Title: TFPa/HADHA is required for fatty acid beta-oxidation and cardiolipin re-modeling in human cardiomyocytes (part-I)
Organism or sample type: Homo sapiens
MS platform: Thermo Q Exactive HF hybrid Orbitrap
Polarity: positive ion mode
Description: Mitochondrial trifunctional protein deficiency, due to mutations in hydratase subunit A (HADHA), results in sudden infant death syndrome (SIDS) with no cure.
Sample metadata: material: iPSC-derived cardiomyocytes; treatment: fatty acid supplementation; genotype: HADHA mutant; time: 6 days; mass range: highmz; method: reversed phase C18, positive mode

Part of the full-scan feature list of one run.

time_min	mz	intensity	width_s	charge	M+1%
8.82	1466.9089	1.1e5	4	-	-
8.82	1578.3459	9.4e4	4	1	77
8.82	1663.7864	8.4e4	4	-	-
8.82	1400.9609	7.0e4	8	-	-
8.82	1543.8514	5.6e4	4	-	-
8.82	1546.3644	5.6e4	2	1	76
8.82	1724.7432	5.5e4	4	-	-
8.82	1524.8609	5.4e4	8	1	82
8.82	1603.3500	5.3e4	5	-	-
8.82	1564.8406	5.2e4	4	-	-
8.82	1693.7955	4.8e4	4	1	83
8.82	1603.8148	4.5e4	3	-	-
8.82	1571.3693	4.2e4	4	-	-
8.82	1484.3956	4.1e4	2	1	81
8.82	1601.8001	4.1e4	3	-	-
8.82	1538.3706	4.0e4	4	-	-
8.82	1531.3852	3.9e4	5	-	-
8.82	1628.8260	3.8e4	5	-	-
8.82	1541.3915	3.7e4	4	-	-
8.82	1637.3074	3.7e4	4	2	101
8.82	1633.3313	3.6e4	4	-	-
8.82	1554.8727	3.6e4	3	-	-
8.82	1684.8503	3.6e4	3	-	-
8.82	1535.3608	3.5e4	4	-	-
8.82	1682.8508	3.5e4	1	-	-
8.82	1454.4242	3.4e4	4	2	225
8.82	1585.8345	3.4e4	5	-	-
8.83	1577.8480	1.0e5	3	-	-
8.83	1690.8008	6.1e4	5	-	-
8.83	1586.8691	5.5e4	4	-	-
8.83	1722.7495	5.3e4	4	-	-
8.83	1559.8986	4.4e4	3	-	-
8.83	1446.1530	4.3e4	4	1	99
8.83	1708.7719	3.5e4	1	1	66
8.83	1470.9395	3.1e5	5	-	-
8.83	1461.9125	1.6e5	5	-	-
8.83	1608.8283	1.5e5	4	1	71
8.83	1632.8426	1.1e5	5	1	111
8.83	1619.8527	6.8e4	3	-	-
8.83	1616.8680	6.6e4	5	-	-
8.83	1606.3235	4.8e4	4	-	-
8.83	1599.8873	4.6e4	5	-	-
8.83	1650.8243	4.4e4	4	-	-
8.83	1582.8474	3.9e4	3	-	-
8.83	1751.7593	3.4e4	2	-	-
8.83	1670.7984	3.4e4	4	1	85
8.84	1502.0060	1.4e5	8	-	-
8.84	1587.8746	9.6e4	5	1	82
8.84	1541.9309	8.4e4	6	-	-
8.84	1470.4435	7.9e4	8	-	-
8.84	1488.4106	7.7e4	4	-	-
8.84	1692.8031	7.0e4	4	-	-
8.84	1611.8469	6.7e4	4	-	-
8.84	1630.8356	6.2e4	4	-	-
8.84	1620.3373	5.6e4	4	1	83
8.84	1613.8525	5.3e4	4	-	-
8.84	1601.3438	5.0e4	4	1	66
8.84	1748.7608	4.4e4	4	-	-
8.84	1526.0834	4.4e4	5	-	-
8.84	1621.8326	4.4e4	2	-	-
8.84	1599.3454	4.4e4	3	-	-
8.84	1458.4335	4.3e4	1	-	-
8.84	1658.8412	4.0e4	2	-	-
8.84	1629.8351	3.6e4	1	-	-
8.84	1565.8461	3.6e4	4	-	-
8.84	1500.9016	7.9e4	3	2	91
8.84	1568.8657	7.8e4	3	-	-
8.84	1528.4227	7.6e4	6	1	82
8.84	1560.8766	7.1e4	3	2	158
8.84	1604.3667	6.7e4	3	-	-
8.84	1571.8747	6.3e4	3	1	89
8.84	1559.3761	5.4e4	3	-	-
8.84	1553.8943	5.1e4	3	1	118
8.84	1604.8424	4.9e4	6	-	-
8.84	1537.8558	4.9e4	5	1	85
8.84	1537.3765	4.4e4	4	-	-
8.84	1586.3746	4.2e4	5	-	-
8.85	1503.4206	3.2e5	4	2	119
8.85	1480.9348	2.9e5	7	2	171
8.85	1531.8963	1.3e5	3	2	117
8.85	1528.9015	8.6e4	4	-	-
8.85	1478.4176	8.6e4	6	-	-
8.85	1635.8425	7.4e4	3	1	49
8.85	1425.0636	7.2e4	4	-	-
8.85	1600.8861	6.7e4	3	-	-
8.85	1497.3979	5.6e4	2	1	98
8.85	1508.3953	5.4e4	5	2	157
8.85	1572.3684	5.2e4	2	2	109
8.85	1552.3887	5.1e4	3	2	158
8.85	1530.3850	5.1e4	2	-	-
8.85	1594.8572	4.6e4	2	-	-
8.85	1656.8382	4.6e4	6	-	-
8.85	1520.0355	4.3e4	3	-	-
8.85	1661.8317	4.1e4	2	-	-
8.86	1631.8383	1.0e5	5	-	-
8.86	1489.4169	9.6e4	3	-	-
8.86	1512.0691	8.7e4	6	-	-
8.86	1576.3898	7.8e4	2	-	-
8.86	1542.3944	7.6e4	3	2	106
8.86	1477.9873	5.4e4	3	-	-
